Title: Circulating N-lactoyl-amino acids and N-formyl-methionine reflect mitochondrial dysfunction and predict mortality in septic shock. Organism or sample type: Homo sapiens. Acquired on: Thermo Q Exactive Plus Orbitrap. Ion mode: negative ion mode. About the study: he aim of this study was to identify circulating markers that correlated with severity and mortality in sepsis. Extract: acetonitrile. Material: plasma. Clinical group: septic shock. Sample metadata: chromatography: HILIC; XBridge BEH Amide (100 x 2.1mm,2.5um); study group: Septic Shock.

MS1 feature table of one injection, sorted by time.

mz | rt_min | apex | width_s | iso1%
113.097 | 1.89 | 7.2e4 | 17 | -
133.992 | 1.89 | 6.2e4 | 11 | -
119.947 | 1.89 | 6.2e4 | 16 | -
211.030 | 1.89 | 6.0e4 | 14 | -
377.095 | 1.89 | 5.6e4 | 14 | -
302.100 | 1.89 | 5.1e4 | 7 | -
331.061 | 1.89 | 5.1e4 | 11 | -
167.837 | 1.89 | 5.0e4 | 15 | -
434.978 | 1.89 | 4.3e4 | 11 | -
439.374 | 1.89 | 4.3e4 | 6 | -
446.088 | 1.89 | 3.9e4 | 6 | -
763.559 | 1.89 | 3.8e4 | 15 | -
94.995 | 1.89 | 3.7e4 | 11 | -
147.012 | 1.89 | 3.0e4 | 10 | -
88.049 | 1.89 | 2.3e4 | 11 | -
631.142 | 1.91 | 7.1e4 | 17 | -
156.024 | 1.91 | 5.9e4 | 11 | -
83.037 | 1.91 | 5.0e4 | 9 | -
115.046 | 1.91 | 4.7e4 | 13 | -
212.038 | 1.91 | 2.9e4 | 8 | -
121.944 | 1.91 | 2.6e4 | 11 | -
335.223 | 1.91 | 2.5e4 | 13 | -
872.694 | 1.91 | 2.5e4 | 36 | -
130.066 | 1.91 | 2.4e4 | 16 | -
157.050 | 1.91 | 2.4e4 | 11 | -
188.084 | 1.91 | 2.3e4 | 11 | -
169.012 | 1.91 | 2.2e4 | 13 | -
188.072 | 1.93 | 9.8e4 | 18 | -
350.076 | 1.93 | 5.4e4 | 11 | -
133.051 | 1.93 | 4.3e4 | 10 | -
144.067 | 1.93 | 2.7e4 | 20 | -
197.043 | 1.95 | 1.8e5 | 15 | -
223.055 | 1.95 | 9.6e4 | 14 | -
283.076 | 1.95 | 6.2e4 | 16 | -
213.017 | 1.95 | 6.1e4 | 11 | -
125.900 | 1.95 | 5.7e4 | 10 | -
199.019 | 1.95 | 4.3e4 | 11 | -
367.038 | 1.95 | 4.0e4 | 10 | -
172.999 | 1.95 | 3.8e4 | 11 | -
253.070 | 1.95 | 3.6e4 | 10 | -
343.071 | 1.95 | 3.4e4 | 11 | -
160.868 | 1.95 | 2.5e4 | 18 | -
145.087 | 1.97 | 7.5e4 | 21 | -
221.039 | 1.97 | 7.3e4 | 16 | -
160.040 | 1.97 | 6.8e4 | 14 | -
74.962 | 1.97 | 3.2e4 | 11 | -
371.105 | 1.97 | 2.9e4 | 9 | -
342.077 | 1.97 | 2.8e4 | 8 | -
180.028 | 1.97 | 2.8e4 | 11 | -
187.098 | 1.97 | 2.7e4 | 26 | -
168.981 | 1.97 | 2.3e4 | 9 | -
155.033 | 1.99 | 1.0e5 | 14 | -
197.022 | 1.99 | 5.3e4 | 8 | -
219.025 | 1.99 | 4.7e4 | 14 | -
182.032 | 1.99 | 4.6e4 | 15 | -
271.094 | 1.99 | 3.7e4 | 9 | -
92.928 | 1.99 | 3.6e4 | 13 | -
143.035 | 1.99 | 2.8e4 | 19 | -
171.066 | 1.99 | 2.6e4 | 36 | -
154.062 | 1.99 | 2.5e4 | 10 | -
237.034 | 1.99 | 2.3e4 | 16 | -
80.917 | 2.01 | 6.6e5 | 5 | -
78.919 | 2.01 | 5.4e5 | 8 | -
242.176 | 2.01 | 2.5e5 | 19 | 14
221.067 | 2.01 | 8.8e4 | 11 | -
186.077 | 2.01 | 6.1e4 | 15 | -
132.997 | 2.01 | 2.9e4 | 14 | -
143.916 | 2.01 | 2.9e4 | 18 | -
217.145 | 2.01 | 2.8e4 | 21 | -
98.967 | 2.01 | 2.7e4 | 14 | -
172.062 | 2.01 | 2.6e4 | 9 | -
142.087 | 2.01 | 2.3e4 | 11 | -
159.103 | 2.03 | 4.8e5 | 37 | -
179.035 | 2.03 | 3.6e5 | 18 | 12
147.045 | 2.03 | 4.3e4 | 18 | -
173.046 | 2.03 | 3.4e4 | 10 | -
300.200 | 2.03 | 2.3e4 | 15 | -
151.040 | 2.06 | 1.6e5 | 21 | -
240.972 | 2.06 | 5.2e4 | 6 | -
257.734 | 2.06 | 4.5e4 | 15 | -
242.970 | 2.06 | 3.8e4 | 6 | -
353.018 | 2.06 | 3.0e4 | 5 | -
163.051 | 2.06 | 2.9e4 | 10 | -
476.931 | 2.06 | 2.2e4 | 6 | -
145.041 | 2.08 | 4.9e4 | 39 | -
115.000 | 2.08 | 3.9e4 | 14 | -
267.976 | 2.08 | 2.9e4 | 13 | -
265.978 | 2.08 | 2.7e4 | 11 | -
167.071 | 2.08 | 2.4e4 | 19 | -
222.765 | 2.10 | 1.3e5 | 14 | -
167.852 | 2.10 | 1.2e5 | 16 | -
160.922 | 2.10 | 5.3e4 | 16 | -
329.658 | 2.10 | 5.0e4 | 10 | -
93.035 | 2.10 | 4.4e4 | 21 | -
285.708 | 2.10 | 4.2e4 | 11 | -
287.705 | 2.10 | 4.0e4 | 11 | -
255.965 | 2.10 | 3.8e4 | 13 | -
246.770 | 2.10 | 3.5e4 | 13 | -
346.015 | 2.10 | 2.5e4 | 14 | -
303.681 | 2.12 | 1.6e5 | 13 | -
385.023 | 2.12 | 1.2e5 | 15 | 26
305.679 | 2.12 | 8.8e4 | 13 | -
296.687 | 2.12 | 7.3e4 | 10 | -
331.655 | 2.12 | 6.2e4 | 10 | -
294.689 | 2.12 | 5.9e4 | 9 | -
373.607 | 2.12 | 5.7e4 | 9 | -
391.286 | 2.12 | 5.2e4 | 23 | -
243.766 | 2.12 | 5.0e4 | 9 | -
250.766 | 2.12 | 5.0e4 | 13 | -
220.767 | 2.12 | 5.0e4 | 14 | -
207.051 | 2.12 | 4.0e4 | 28 | -
253.967 | 2.12 | 3.9e4 | 13 | -
264.921 | 2.12 | 3.9e4 | 13 | -
174.907 | 2.12 | 3.7e4 | 13 | -
447.206 | 2.12 | 3.6e4 | 23 | -
268.931 | 2.12 | 3.2e4 | 8 | -
389.669 | 2.12 | 3.1e4 | 8 | -
531.179 | 2.12 | 2.7e4 | 9 | -
389.270 | 2.12 | 2.4e4 | 21 | -
216.954 | 2.12 | 2.3e4 | 13 | -
178.062 | 2.12 | 2.3e4 | 48 | -
245.764 | 2.12 | 2.3e4 | 6 | -
119.050 | 2.12 | 2.3e4 | 16 | -
115.004 | 2.14 | 5.0e5 | 11 | 5
160.843 | 2.14 | 2.8e5 | 9 | -
218.896 | 2.14 | 2.3e5 | 10 | -
169.850 | 2.14 | 1.7e5 | 15 | -
301.683 | 2.14 | 1.4e5 | 11 | -
189.004 | 2.14 | 1.3e5 | 11 | -
158.845 | 2.14 | 1.3e5 | 9 | -
162.841 | 2.14 | 1.2e5 | 9 | -
216.898 | 2.14 | 1.1e5 | 9 | -
220.894 | 2.14 | 1.1e5 | 9 | -
181.842 | 2.14 | 1.0e5 | 13 | -
574.252 | 2.14 | 1.0e5 | 11 | 25
224.763 | 2.14 | 9.1e4 | 14 | -
200.797 | 2.14 | 8.3e4 | 11 | -
205.901 | 2.14 | 7.9e4 | 9 | -
196.801 | 2.14 | 7.2e4 | 11 | -
226.956 | 2.14 | 7.2e4 | 13 | -
356.876 | 2.14 | 6.9e4 | 9 | -
228.954 | 2.14 | 6.7e4 | 13 | -
336.160 | 2.14 | 6.2e4 | 19 | 38
298.686 | 2.14 | 5.9e4 | 9 | -
377.603 | 2.14 | 5.7e4 | 9 | -
162.920 | 2.14 | 5.6e4 | 16 | -
203.903 | 2.14 | 5.2e4 | 9 | -
176.850 | 2.14 | 4.9e4 | 11 | -
417.053 | 2.14 | 4.8e4 | 16 | -
127.040 | 2.14 | 4.7e4 | 21 | -
286.731 | 2.14 | 4.5e4 | 9 | -
207.899 | 2.14 | 4.4e4 | 9 | -
161.009 | 2.14 | 3.7e4 | 14 | -
529.181 | 2.14 | 3.5e4 | 9 | -
177.870 | 2.14 | 3.3e4 | 9 | -
442.054 | 2.14 | 3.1e4 | 16 | -
427.059 | 2.14 | 3.0e4 | 22 | -
374.869 | 2.14 | 2.2e4 | 6 | -
226.761 | 2.14 | 2.2e4 | 9 | -
100.004 | 2.16 | 4.1e5 | 14 | -
198.799 | 2.16 | 1.3e5 | 11 | -
179.844 | 2.16 | 1.0e5 | 11 | -
358.874 | 2.16 | 7.5e4 | 9 | -
164.899 | 2.16 | 4.7e4 | 15 | -
284.733 | 2.16 | 4.0e4 | 10 | -
222.818 | 2.16 | 3.5e4 | 10 | -
80.920 | 2.16 | 2.7e4 | 9 | -
181.928 | 2.16 | 2.5e4 | 8 | -
354.878 | 2.16 | 2.5e4 | 8 | -
300.683 | 2.16 | 2.5e4 | 6 | -
78.922 | 2.16 | 2.5e4 | 9 | -
72.993 | 2.18 | 7.4e5 | 15 | -
337.004 | 2.18 | 1.8e5 | 11 | 13
375.605 | 2.18 | 9.0e4 | 9 | -
248.768 | 2.18 | 6.5e4 | 15 | -
80.920 | 2.18 | 5.5e4 | 10 | -
78.922 | 2.18 | 4.9e4 | 10 | -
299.685 | 2.18 | 4.3e4 | 11 | -
176.905 | 2.18 | 4.1e4 | 14 | -
266.919 | 2.18 | 3.6e4 | 15 | -
391.667 | 2.18 | 3.4e4 | 6 | -
388.982 | 2.18 | 3.3e4 | 8 | -
270.929 | 2.18 | 2.7e4 | 8 | -
130.041 | 2.18 | 2.5e4 | 50 | -
347.717 | 2.18 | 2.5e4 | 9 | -
232.975 | 2.20 | 8.9e4 | 11 | -
230.978 | 2.20 | 8.8e4 | 9 | -
171.848 | 2.20 | 5.4e4 | 15 | -
345.719 | 2.20 | 4.5e4 | 9 | -
390.979 | 2.20 | 3.7e4 | 8 | -
563.347 | 2.20 | 3.3e4 | 21 | -
113.061 | 2.20 | 2.9e4 | 28 | -
250.739 | 2.20 | 2.6e4 | 13 | -
286.740 | 2.20 | 2.6e4 | 13 | -
335.152 | 2.20 | 2.4e4 | 13 | -
218.952 | 2.20 | 2.3e4 | 13 | -
211.073 | 2.22 | 2.0e5 | 10 | -
120.909 | 2.22 | 1.1e5 | 16 | -
118.911 | 2.22 | 1.1e5 | 16 | -
582.378 | 2.22 | 1.1e5 | 24 | 33
602.347 | 2.22 | 6.9e4 | 26 | 40
257.078 | 2.22 | 5.3e4 | 14 | -
301.940 | 2.22 | 4.3e4 | 14 | -
303.938 | 2.22 | 4.3e4 | 14 | -
122.025 | 2.22 | 4.1e4 | 43 | -
162.901 | 2.22 | 3.8e4 | 16 | -
147.066 | 2.22 | 3.1e4 | 18 | -
252.884 | 2.22 | 2.4e4 | 15 | -
416.022 | 2.22 | 2.4e4 | 47 | -
185.155 | 2.22 | 2.3e4 | 40 | -
151.051 | 2.24 | 4.7e5 | 11 | 9
165.894 | 2.24 | 2.6e5 | 16 | -
163.897 | 2.24 | 2.3e5 | 16 | -
580.363 | 2.24 | 1.7e5 | 21 | 32
136.878 | 2.24 | 1.5e5 | 18 | -
138.875 | 2.24 | 1.5e5 | 18 | -
426.055 | 2.24 | 1.3e5 | 22 | -
510.253 | 2.24 | 1.3e5 | 21 | 30
255.621 | 2.24 | 4.5e4 | 13 | -
415.055 | 2.24 | 4.3e4 | 16 | -
259.732 | 2.24 | 3.4e4 | 9 | -
444.052 | 2.24 | 3.3e4 | 16 | -
254.882 | 2.24 | 2.8e4 | 16 | -
374.255 | 2.24 | 2.2e4 | 18 | -
449.255 | 2.27 | 8.1e4 | 23 | 28
105.038 | 2.27 | 8.1e4 | 19 | -
189.054 | 2.27 | 2.8e4 | 13 | -
596.358 | 2.27 | 2.4e4 | 5 | -
525.282 | 2.27 | 2.4e4 | 13 | -
200.031 | 2.29 | 1.6e5 | 22 | -
537.331 | 2.29 | 1.5e5 | 22 | 31
156.042 | 2.29 | 1.4e5 | 22 | -
480.310 | 2.29 | 1.2e5 | 23 | -
319.005 | 2.29 | 1.1e5 | 9 | -
321.003 | 2.29 | 9.4e4 | 8 | -
124.040 | 2.29 | 7.9e4 | 19 | -
183.027 | 2.29 | 6.9e4 | 15 | -
540.331 | 2.29 | 3.2e4 | 22 | -
285.009 | 2.29 | 3.0e4 | 5 | -
106.047 | 2.29 | 2.4e4 | 15 | -
293.055 | 2.29 | 2.3e4 | 9 | -
96.021 | 2.29 | 2.3e4 | 18 | -
106.044 | 2.31 | 1.1e5 | 17 | -
578.347 | 2.31 | 1.1e5 | 23 | 36
336.128 | 2.31 | 6.4e4 | 14 | -
140.986 | 2.31 | 4.0e4 | 17 | -
228.161 | 2.31 | 3.0e4 | 14 | -
582.344 | 2.31 | 2.9e4 | 20 | -
526.294 | 2.31 | 2.4e4 | 20 | -
176.817 | 2.31 | 2.4e4 | 6 | -
267.124 | 2.33 | 2.9e5 | 19 | 14
167.083 | 2.33 | 1.8e5 | 14 | 10
556.326 | 2.33 | 1.4e5 | 17 | 27
524.279 | 2.33 | 7.3e4 | 20 | -
530.302 | 2.33 | 5.3e4 | 13 | -
552.331 | 2.33 | 5.1e4 | 23 | -
199.109 | 2.33 | 4.6e4 | 12 | -
209.103 | 2.33 | 3.4e4 | 10 | -
178.815 | 2.33 | 3.1e4 | 15 | -
183.139 | 2.33 | 2.7e4 | 29 | -
171.139 | 2.35 | 1.9e5 | 35 | -
275.056 | 2.35 | 1.7e5 | 10 | -
277.053 | 2.35 | 5.5e4 | 10 | -
469.227 | 2.35 | 4.3e4 | 35 | -
205.010 | 2.35 | 4.1e4 | 15 | -
183.007 | 2.35 | 3.2e4 | 21 | -
409.237 | 2.35 | 2.5e4 | 14 | -
337.120 | 2.35 | 2.5e4 | 17 | -
213.113 | 2.35 | 2.4e4 | 17 | -
130.066 | 2.37 | 1.8e5 | 17 | -
239.079 | 2.37 | 1.3e5 | 12 | -
174.044 | 2.37 | 3.9e4 | 24 | -
125.047 | 2.37 | 3.1e4 | 12 | -
226.049 | 2.37 | 2.7e4 | 13 | -
371.105 | 2.37 | 2.6e4 | 13 | -
204.067 | 2.39 | 4.8e5 | 18 | 12
174.056 | 2.39 | 2.9e5 | 17 | 12
129.019 | 2.39 | 1.4e5 | 26 | -
500.279 | 2.39 | 1.3e5 | 23 | 26
181.054 | 2.39 | 9.1e4 | 10 | -
180.013 | 2.39 | 6.3e4 | 17 | -
241.075 | 2.39 | 5.3e4 | 10 | -
322.112 | 2.39 | 4.3e4 | 14 | -
302.074 | 2.39 | 3.2e4 | 9 | -
481.313 | 2.39 | 3.0e4 | 28 | -
143.021 | 2.39 | 2.9e4 | 53 | -
235.086 | 2.39 | 2.4e4 | 6 | -
255.631 | 2.41 | 2.9e5 | 32 | 27
309.055 | 2.41 | 5.3e4 | 20 | -
172.143 | 2.41 | 2.7e4 | 23 | -
217.031 | 2.41 | 2.3e4 | 9 | -
146.966 | 2.44 | 1.4e5 | 14 | -
92.928 | 2.44 | 1.0e5 | 13 | -
478.295 | 2.44 | 8.8e4 | 23 | 25
119.947 | 2.44 | 8.6e4 | 12 | -
74.962 | 2.44 | 6.7e4 | 14 | -
512.269 | 2.44 | 5.3e4 | 22 | -
101.981 | 2.44 | 5.1e4 | 13 | -
121.944 | 2.44 | 3.3e4 | 12 | -
125.900 | 2.44 | 3.2e4 | 14 | -
152.939 | 2.44 | 2.5e4 | 10 | -
238.911 | 2.44 | 2.4e4 | 10 | -
169.123 | 2.46 | 9.5e4 | 26 | -
94.925 | 2.46 | 7.4e4 | 13 | -
222.937 | 2.46 | 5.3e4 | 10 | -
180.926 | 2.46 | 4.4e4 | 10 | -
156.965 | 2.46 | 4.1e4 | 10 | -
76.959 | 2.46 | 3.3e4 | 13 | -
99.958 | 2.46 | 2.9e4 | 9 | -
196.900 | 2.46 | 2.5e4 | 9 | -
141.011 | 2.46 | 2.4e4 | 45 | -
139.976 | 2.46 | 2.3e4 | 27 | -
116.973 | 2.48 | 1.4e5 | 14 | -
476.279 | 2.48 | 8.9e4 | 23 | 28
158.871 | 2.48 | 3.1e4 | 13 | -
158.989 | 2.48 | 2.7e4 | 87 | -
262.930 | 2.48 | 2.6e4 | 5 | -
277.096 | 2.48 | 2.3e4 | 17 | -
246.898 | 2.48 | 2.3e4 | 7 | -
224.057 | 2.50 | 2.3e5 | 8 | -
263.044 | 2.50 | 1.9e5 | 12 | -
452.279 | 2.50 | 1.5e5 | 23 | 26
182.989 | 2.50 | 1.1e5 | 17 | -
265.041 | 2.50 | 6.7e4 | 9 | -
143.916 | 2.50 | 4.1e4 | 19 | -
249.063 | 2.50 | 3.1e4 | 12 | -
227.068 | 2.52 | 1.3e5 | 12 | -
100.986 | 2.52 | 1.3e5 | 22 | -
164.002 | 2.52 | 6.9e4 | 16 | -
341.074 | 2.52 | 6.8e4 | 28 | -
287.089 | 2.52 | 4.5e4 | 10 | -
175.985 | 2.52 | 4.3e4 | 12 | -
203.129 | 2.52 | 3.9e4 | 30 | -
135.097 | 2.52 | 3.4e4 | 13 | -
156.005 | 2.52 | 2.5e4 | 53 | -
116.960 | 2.52 | 2.4e4 | 21 | -
572.345 | 2.52 | 2.4e4 | 13 | -
99.007 | 2.55 | 3.8e5 | 17 | -
165.042 | 2.55 | 2.8e5 | 10 | -
145.051 | 2.55 | 2.7e5 | 10 | -
181.010 | 2.55 | 2.7e5 | 13 | -
134.973 | 2.55 | 2.3e5 | 9 | -
236.093 | 2.55 | 2.1e5 | 22 | 12
111.020 | 2.55 | 2.1e5 | 12 | -
188.939 | 2.55 | 2.1e5 | 19 | -
175.098 | 2.55 | 1.7e5 | 19 | -
220.945 | 2.55 | 1.6e5 | 12 | -
143.083 | 2.55 | 1.4e5 | 9 | -
254.961 | 2.55 | 1.4e5 | 10 | -
286.917 | 2.55 | 8.4e4 | 13 | -
182.094 | 2.55 | 6.8e4 | 14 | -
159.010 | 2.55 | 6.5e4 | 13 | -
244.906 | 2.55 | 6.4e4 | 17 | -
122.968 | 2.55 | 5.9e4 | 26 | -
194.940 | 2.55 | 5.7e4 | 10 | -
85.066 | 2.55 | 5.6e4 | 18 | -
287.612 | 2.55 | 5.5e4 | 37 | -
108.022 | 2.55 | 5.0e4 | 19 | -
167.035 | 2.55 | 4.9e4 | 21 | -
192.067 | 2.55 | 4.9e4 | 15 | -
125.072 | 2.55 | 4.8e4 | 10 | -
192.958 | 2.55 | 4.3e4 | 13 | -
263.013 | 2.55 | 4.0e4 | 8 | -
81.991 | 2.55 | 3.7e4 | 18 | -
276.943 | 2.55 | 3.7e4 | 6 | -
187.061 | 2.55 | 3.6e4 | 24 | -
258.987 | 2.55 | 3.5e4 | 6 | -
198.991 | 2.55 | 3.0e4 | 9 | -
78.967 | 2.55 | 2.9e4 | 8 | -
123.045 | 2.55 | 2.9e4 | 19 | -
178.963 | 2.55 | 2.7e4 | 6 | -
137.987 | 2.55 | 2.3e4 | 23 | -
76.970 | 2.57 | 5.1e5 | 9 | -
196.994 | 2.57 | 3.9e5 | 10 | -
204.971 | 2.57 | 3.9e5 | 15 | -
176.984 | 2.57 | 3.8e5 | 9 | -
154.947 | 2.57 | 3.0e5 | 9 | -
103.015 | 2.57 | 2.2e5 | 6 | -
117.929 | 2.57 | 2.2e5 | 18 | -
173.958 | 2.57 | 2.0e5 | 9 | 18
95.981 | 2.57 | 1.8e5 | 8 | -
246.981 | 2.57 | 1.7e5 | 13 | -
232.979 | 2.57 | 1.6e5 | 10 | -
204.913 | 2.57 | 1.5e5 | 17 | -
198.966 | 2.57 | 1.3e5 | 9 | -
96.978 | 2.57 | 1.3e5 | 10 | -
174.955 | 2.57 | 1.3e5 | 10 | -
88.004 | 2.57 | 1.2e5 | 9 | -
156.955 | 2.57 | 1.2e5 | 10 | -
288.620 | 2.57 | 1.2e5 | 10 | 34
268.029 | 2.57 | 9.9e4 | 10 | -
147.030 | 2.57 | 9.9e4 | 15 | -
228.932 | 2.57 | 9.9e4 | 17 | -
199.098 | 2.57 | 9.6e4 | 13 | -
232.925 | 2.57 | 9.2e4 | 8 | -
106.059 | 2.57 | 8.8e4 | 14 | -
213.086 | 2.57 | 8.0e4 | 8 | -
162.960 | 2.57 | 7.7e4 | 17 | -
195.115 | 2.57 | 7.2e4 | 12 | -
172.098 | 2.57 | 6.9e4 | 12 | -
